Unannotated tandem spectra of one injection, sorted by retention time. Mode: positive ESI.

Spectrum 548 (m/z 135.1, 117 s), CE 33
strong (>30%): 89.0
medium (5-30%): 135.1
weak (<5%): 107.0

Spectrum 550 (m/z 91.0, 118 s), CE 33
strong (>30%): 90.9
weak (<5%): 61.0 61.9 72.0 73.1

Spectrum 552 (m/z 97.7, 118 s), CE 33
strong (>30%): 98.1
weak (<5%): 54.9 69.0

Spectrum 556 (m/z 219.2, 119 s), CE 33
strong (>30%): 132.1 173.1 201.0
weak (<5%): 202.1

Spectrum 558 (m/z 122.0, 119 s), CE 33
strong (>30%): 104.9 122.0

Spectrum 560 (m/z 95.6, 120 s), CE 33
strong (>30%): 95.9
weak (<5%): 77.0

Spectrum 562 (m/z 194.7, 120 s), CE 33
strong (>30%): 122.0 162.9
medium (5-30%): 91.0 101.9 105.0 135.0 161.9 176.2 177.1
weak (<5%): 89.0 132.9 134.1 139.0 147.8 149.2 151.0 166.0 167.1

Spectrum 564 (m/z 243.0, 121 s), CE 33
strong (>30%): 121.9
medium (5-30%): 105.0
weak (<5%): 224.2 225.1

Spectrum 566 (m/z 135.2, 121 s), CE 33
strong (>30%): 88.8
medium (5-30%): 135.2
weak (<5%): 106.9

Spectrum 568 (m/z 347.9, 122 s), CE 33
strong (>30%): 168.9
medium (5-30%): 180.0 313.1 329.3 330.2 330.9
weak (<5%): 125.0

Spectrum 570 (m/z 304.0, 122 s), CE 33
strong (>30%): 286.8
medium (5-30%): 199.2 286.1
weak (<5%): 111.0 122.0 215.2 285.2 294.4

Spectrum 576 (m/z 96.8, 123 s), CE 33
strong (>30%): 97.0
weak (<5%): 55.0 68.9

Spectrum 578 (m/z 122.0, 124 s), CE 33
strong (>30%): 104.8 121.9

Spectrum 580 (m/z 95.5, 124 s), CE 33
strong (>30%): 67.0

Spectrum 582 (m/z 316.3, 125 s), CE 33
strong (>30%): 216.1
medium (5-30%): 176.0 217.1
weak (<5%): 159.1 184.3 260.3

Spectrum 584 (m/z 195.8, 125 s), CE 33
strong (>30%): 164.0
medium (5-30%): 163.1 177.2 178.1 181.6
weak (<5%): 179.0

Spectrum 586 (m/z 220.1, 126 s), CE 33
strong (>30%): 89.9 202.1
medium (5-30%): 184.0
weak (<5%): 71.9 115.9 174.1

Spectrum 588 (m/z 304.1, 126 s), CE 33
strong (>30%): 286.8
medium (5-30%): 106.9 199.1 258.1 286.2
weak (<5%): 198.0 268.6 285.1

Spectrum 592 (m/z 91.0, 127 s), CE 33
strong (>30%): 90.9
weak (<5%): 61.9

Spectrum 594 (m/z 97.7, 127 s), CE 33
strong (>30%): 97.9
weak (<5%): 54.9 69.0

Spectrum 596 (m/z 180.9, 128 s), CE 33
strong (>30%): 133.1 134.1 162.9
medium (5-30%): 132.5 135.0 148.9 164.0
weak (<5%): 161.0

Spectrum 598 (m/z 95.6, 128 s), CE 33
strong (>30%): 94.9 96.0

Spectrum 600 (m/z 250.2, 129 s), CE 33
strong (>30%): 83.9
medium (5-30%): 136.0
weak (<5%): 82.0

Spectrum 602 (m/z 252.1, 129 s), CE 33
strong (>30%): 235.0
medium (5-30%): 83.9
weak (<5%): 85.0

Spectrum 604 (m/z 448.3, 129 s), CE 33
strong (>30%): 259.2 284.3 301.1 319.3 406.4 430.3
medium (5-30%): 260.3 277.2 285.3 302.1 320.4 388.3 407.4 413.2 431.3
weak (<5%): 303.1 363.3 385.1 402.3 432.4

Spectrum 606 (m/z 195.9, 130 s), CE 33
strong (>30%): 163.9
medium (5-30%): 163.1 177.1 178.0
weak (<5%): 178.9 181.7

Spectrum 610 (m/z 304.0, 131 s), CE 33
strong (>30%): 286.8
medium (5-30%): 198.9
weak (<5%): 111.0 285.4 286.0

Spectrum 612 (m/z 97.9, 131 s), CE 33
strong (>30%): 98.0
weak (<5%): 55.0 68.9

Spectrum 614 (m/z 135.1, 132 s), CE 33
strong (>30%): 88.9 135.2
weak (<5%): 106.9 117.0

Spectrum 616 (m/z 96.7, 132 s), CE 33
strong (>30%): 96.8
weak (<5%): 55.0

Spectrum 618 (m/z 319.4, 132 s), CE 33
strong (>30%): 277.2 284.2 302.1
medium (5-30%): 278.3 285.3 301.3 303.2
weak (<5%): 259.2

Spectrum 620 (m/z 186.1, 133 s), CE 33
strong (>30%): 168.1
medium (5-30%): 110.0 139.1 151.0 153.8 167.0 169.0
weak (<5%): 150.1 156.9

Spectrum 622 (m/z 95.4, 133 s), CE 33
strong (>30%): 95.0
medium (5-30%): 94.0

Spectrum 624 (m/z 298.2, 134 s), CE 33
strong (>30%): 280.9
medium (5-30%): 163.0
weak (<5%): 118.9 279.5

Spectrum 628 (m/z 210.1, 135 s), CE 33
strong (>30%): 192.2 193.1
medium (5-30%): 191.2

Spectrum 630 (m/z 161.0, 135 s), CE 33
strong (>30%): 144.0

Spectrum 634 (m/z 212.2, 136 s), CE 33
strong (>30%): 193.1 194.0
medium (5-30%): 192.1 195.2

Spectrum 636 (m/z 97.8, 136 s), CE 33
strong (>30%): 97.9
weak (<5%): 54.9 68.9

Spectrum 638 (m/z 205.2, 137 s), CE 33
strong (>30%): 188.0

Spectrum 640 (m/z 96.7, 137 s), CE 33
strong (>30%): 95.9 96.8

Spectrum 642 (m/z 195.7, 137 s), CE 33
strong (>30%): 163.9
medium (5-30%): 163.0 178.1
weak (<5%): 177.1 181.7

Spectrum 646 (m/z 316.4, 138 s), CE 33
strong (>30%): 101.9
medium (5-30%): 103.0 122.9 184.0
weak (<5%): 114.8 124.0 128.1 133.0 255.1

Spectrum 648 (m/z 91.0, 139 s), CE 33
strong (>30%): 90.8
weak (<5%): 57.9 59.0 61.0 61.9 63.1 70.9 73.0

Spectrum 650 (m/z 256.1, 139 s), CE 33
strong (>30%): 239.2
medium (5-30%): 237.3
weak (<5%): 238.3

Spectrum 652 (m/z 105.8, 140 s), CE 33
strong (>30%): 105.9
medium (5-30%): 72.9 88.0
weak (<5%): 87.0 88.9

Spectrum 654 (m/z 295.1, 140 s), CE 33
strong (>30%): 223.7 277.1
medium (5-30%): 250.3 251.1 261.7
weak (<5%): 193.3 262.4

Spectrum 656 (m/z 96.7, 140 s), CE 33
strong (>30%): 96.8
weak (<5%): 55.0

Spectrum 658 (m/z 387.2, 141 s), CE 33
strong (>30%): 190.0 352.1
medium (5-30%): 174.2 351.2
weak (<5%): 370.1

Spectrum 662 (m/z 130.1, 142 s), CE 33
strong (>30%): 130.1
weak (<5%): 73.9

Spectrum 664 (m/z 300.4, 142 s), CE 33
strong (>30%): 193.1
medium (5-30%): 123.0 193.8 216.2 234.3 283.1
weak (<5%): 101.9 130.0 159.1 206.3

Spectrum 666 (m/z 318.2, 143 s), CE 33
strong (>30%): 205.0 229.0 247.1 265.1 301.1
medium (5-30%): 121.0 179.2 180.2 187.0 300.5
weak (<5%): 222.8 282.9

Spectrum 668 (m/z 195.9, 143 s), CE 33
strong (>30%): 163.9
medium (5-30%): 162.9
weak (<5%): 177.1 178.1 179.0 181.8

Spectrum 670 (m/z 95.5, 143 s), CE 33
strong (>30%): 94.9 95.9

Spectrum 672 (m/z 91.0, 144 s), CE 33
strong (>30%): 89.9 90.8

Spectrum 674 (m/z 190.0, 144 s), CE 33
strong (>30%): 172.9
weak (<5%): 155.0

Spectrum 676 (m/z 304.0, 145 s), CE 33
strong (>30%): 286.8
medium (5-30%): 199.0 285.7
weak (<5%): 111.0

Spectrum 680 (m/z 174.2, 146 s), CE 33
strong (>30%): 118.0 156.1 174.2
medium (5-30%): 71.9 100.0 114.1 128.0 130.0 141.0 155.0 157.0
weak (<5%): 58.0 61.9 115.0 116.1 119.1 127.0 132.1 142.0 145.0 159.0

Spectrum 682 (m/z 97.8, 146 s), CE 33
strong (>30%): 97.9
weak (<5%): 54.8 68.9

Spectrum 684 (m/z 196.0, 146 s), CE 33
strong (>30%): 163.9
medium (5-30%): 162.9 177.1 178.1
weak (<5%): 179.0 182.0

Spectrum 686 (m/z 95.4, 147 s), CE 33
strong (>30%): 94.9

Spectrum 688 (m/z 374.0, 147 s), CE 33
strong (>30%): 195.1
medium (5-30%): 177.0 356.8
weak (<5%): 180.1 212.1

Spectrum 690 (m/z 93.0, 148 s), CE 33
strong (>30%): 93.0
weak (<5%): 61.0 64.1 74.9 75.9

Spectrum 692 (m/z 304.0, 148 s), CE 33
strong (>30%): 286.8
medium (5-30%): 199.1 225.0
weak (<5%): 110.9 285.2

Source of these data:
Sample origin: Nicotiana tabacum
This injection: method: LC-MS positive ion mode, Thermo LTQ; material: leaf; strain: White Burley
Project: M-CMV infected Nicotiana tabacum
